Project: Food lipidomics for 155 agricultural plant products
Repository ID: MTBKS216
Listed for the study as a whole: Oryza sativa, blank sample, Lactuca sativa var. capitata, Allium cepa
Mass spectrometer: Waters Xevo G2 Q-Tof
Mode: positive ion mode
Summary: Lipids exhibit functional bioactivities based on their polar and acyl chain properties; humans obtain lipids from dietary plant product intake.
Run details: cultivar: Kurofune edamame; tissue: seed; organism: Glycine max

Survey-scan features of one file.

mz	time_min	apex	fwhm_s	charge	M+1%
171.1011	13.56	1.2e3	3	-	-
101.0590	13.56	7.9e2	3	-	-
243.1614	13.57	5.5e2	2	-	-
262.1628	13.57	8.3e2	2	-	-
257.1424	13.57	6.9e2	3	-	-
239.1672	13.57	6.0e2	3	-	-
165.0916	13.57	5.7e2	4	-	-
227.0872	13.58	7.0e2	2	-	-
271.1595	13.58	6.9e2	3	-	-
223.0934	13.58	5.8e2	3	-	-
241.1408	13.58	8.9e2	7	-	-
253.1438	13.58	6.8e2	5	-	-
225.1518	13.58	5.7e2	1	-	-
258.1722	13.58	5.5e2	2	-	-
129.1030	13.59	8.8e2	1	-	-
288.1801	13.59	8.6e2	4	-	-
267.1561	13.59	8.1e2	3	-	-
239.1312	13.59	6.9e2	2	-	-
169.1221	13.59	6.2e2	3	-	-
255.1221	13.59	8.2e2	6	-	-
253.1823	13.59	7.6e2	3	-	-
185.0802	13.59	7.4e2	3	-	-
185.1153	13.59	1.3e3	2	-	-
260.1501	13.59	1.3e3	3	-	-
170.1308	13.59	1.1e3	4	-	-
153.0892	13.59	6.7e2	4	-	-
101.0593	13.60	7.1e2	2	-	-
195.1362	13.60	6.8e2	2	-	-
290.1966	13.60	5.6e2	2	-	-
227.1608	13.60	9.0e2	2	-	-
228.1343	13.60	5.6e2	2	-	-
121.0988	13.61	7.7e2	2	-	-
209.1498	13.61	6.3e2	2	-	-
274.1673	13.62	9.2e2	3	-	-
223.1326	13.62	8.8e2	3	-	-
171.1475	13.62	8.2e2	6	-	-
129.1037	13.62	6.5e2	3	-	-
262.1575	13.62	6.1e2	3	-	-
155.1051	13.62	1.5e3	6	-	-
283.1538	13.62	5.8e2	3	-	-
155.0721	13.62	5.6e2	2	-	-
257.1362	13.62	5.5e2	2	-	-
269.1746	13.63	8.0e2	3	-	-
228.1974	13.63	1.0e3	4	-	-
167.1042	13.63	1.0e3	1	-	-
267.1608	13.64	8.8e2	3	-	-
199.1003	13.64	6.2e2	10	-	-
143.0666	13.64	6.0e2	2	-	-
139.0502	13.64	1.1e3	3	-	-
157.0826	13.64	1.1e3	1	-	-
190.9628	13.64	1.0e3	2	-	-
137.0967	13.64	8.6e2	5	-	-
225.1144	13.64	8.1e2	7	-	-
170.1276	13.65	1.5e3	5	-	-
239.1269	13.65	1.1e3	4	-	-
201.1152	13.65	7.8e2	2	-	-
274.1630	13.65	7.2e2	1	-	-
111.0803	13.65	6.0e2	3	-	-
229.1442	13.65	1.1e3	2	-	-
253.1437	13.65	8.4e2	5	-	-
272.1561	13.65	6.5e2	5	-	-
251.1272	13.65	6.4e2	7	-	-
193.1218	13.66	5.6e2	4	-	-
271.1497	13.66	7.0e2	6	-	-
171.0977	13.67	9.0e2	1	-	-
279.1666	13.67	7.3e2	2	-	-
113.0563	13.67	6.0e2	2	-	-
327.1776	13.67	5.5e2	2	-	-
246.1692	13.67	8.9e2	4	-	-
115.0784	13.67	8.5e2	2	-	-
151.1130	13.67	6.7e2	1	-	-
243.1222	13.67	6.6e2	2	-	-
318.1936	13.67	5.4e2	2	-	-
244.1512	13.68	8.2e2	5	-	-
255.1215	13.68	7.7e2	2	-	-
262.1706	13.68	6.8e2	2	-	-
304.1742	13.68	6.4e2	1	-	-
197.1246	13.68	5.8e2	3	-	-
190.9580	13.68	1.1e3	4	-	-
201.1097	13.68	9.1e2	2	1	24
267.1530	13.68	7.4e2	2	-	-
265.1707	13.68	7.0e2	2	-	-
225.1506	13.68	6.6e2	3	-	-
235.1309	13.68	6.5e2	3	-	-
167.0715	13.68	5.4e2	2	-	-
274.1641	13.68	7.7e2	1	-	-
257.1474	13.68	5.5e2	2	-	-
211.0959	13.69	8.6e2	8	-	-
130.1594	13.69	6.5e2	3	-	-
155.0707	13.69	5.5e2	2	-	-
195.1359	13.70	1.2e3	3	-	-
237.1486	13.70	9.0e2	4	-	-
185.1180	13.70	8.7e2	3	-	-
225.1046	13.70	7.6e2	2	-	-
151.0965	13.70	6.0e2	5	-	-
171.0978	13.70	7.6e2	2	-	-
129.1011	13.71	7.4e2	8	-	-
195.1007	13.71	1.1e3	2	-	-
115.0740	13.71	1.1e3	6	-	-
215.1314	13.71	7.0e2	1	-	-
